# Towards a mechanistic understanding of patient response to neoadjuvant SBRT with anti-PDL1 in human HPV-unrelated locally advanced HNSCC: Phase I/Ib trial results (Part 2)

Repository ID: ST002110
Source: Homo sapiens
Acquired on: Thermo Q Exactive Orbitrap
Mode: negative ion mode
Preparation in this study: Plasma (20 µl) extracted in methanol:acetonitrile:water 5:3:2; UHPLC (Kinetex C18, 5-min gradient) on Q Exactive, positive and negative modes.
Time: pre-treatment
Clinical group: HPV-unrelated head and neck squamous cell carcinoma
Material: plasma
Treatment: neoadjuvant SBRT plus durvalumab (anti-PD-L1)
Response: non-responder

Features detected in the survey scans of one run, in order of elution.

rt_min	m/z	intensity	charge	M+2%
0.68	458.930	4.7e4	-	-
0.68	413.971	4.4e4	-	-
0.68	406.893	4.4e4	-	-
0.68	368.985	4.2e4	-	-
0.69	442.956	1.7e5	-	-
0.69	510.944	1.5e5	-	-
0.69	562.957	1.1e5	-	-
0.69	524.959	8.3e4	-	-
0.69	646.918	7.8e4	-	-
0.70	280.948	2.4e4	-	-
0.70	548.942	1.5e5	-	-
0.70	458.868	1.3e5	-	-
0.70	632.903	1.2e5	-	-
0.70	512.902	1.0e5	-	-
0.70	362.911	9.8e4	-	-
0.70	580.889	8.0e4	-	-
0.70	608.859	7.5e4	-	-
0.70	213.085	7.3e4	-	-
0.70	444.914	7.2e4	-	-
0.70	592.947	6.8e4	-	-
0.70	271.070	5.9e4	-	-
0.70	376.927	5.7e4	-	-
0.70	592.884	5.7e4	-	-
0.70	648.877	5.5e4	-	-
0.70	716.864	5.1e4	-	-
0.70	444.891	4.7e4	-	-
0.70	338.867	4.6e4	-	-
0.70	692.819	4.0e4	-	-
0.70	650.836	4.0e4	-	-
0.70	488.857	3.9e4	-	-
0.70	264.980	3.6e4	-	-
0.70	744.834	3.4e4	-	-
0.70	551.903	3.3e4	-	-
0.70	556.845	3.3e4	-	-
0.70	514.859	2.9e4	-	-
0.70	760.807	2.8e4	-	-
0.70	552.899	2.4e4	-	-
0.71	564.916	1.7e5	-	-
0.71	430.899	1.1e5	-	-
0.71	524.897	7.0e4	-	-
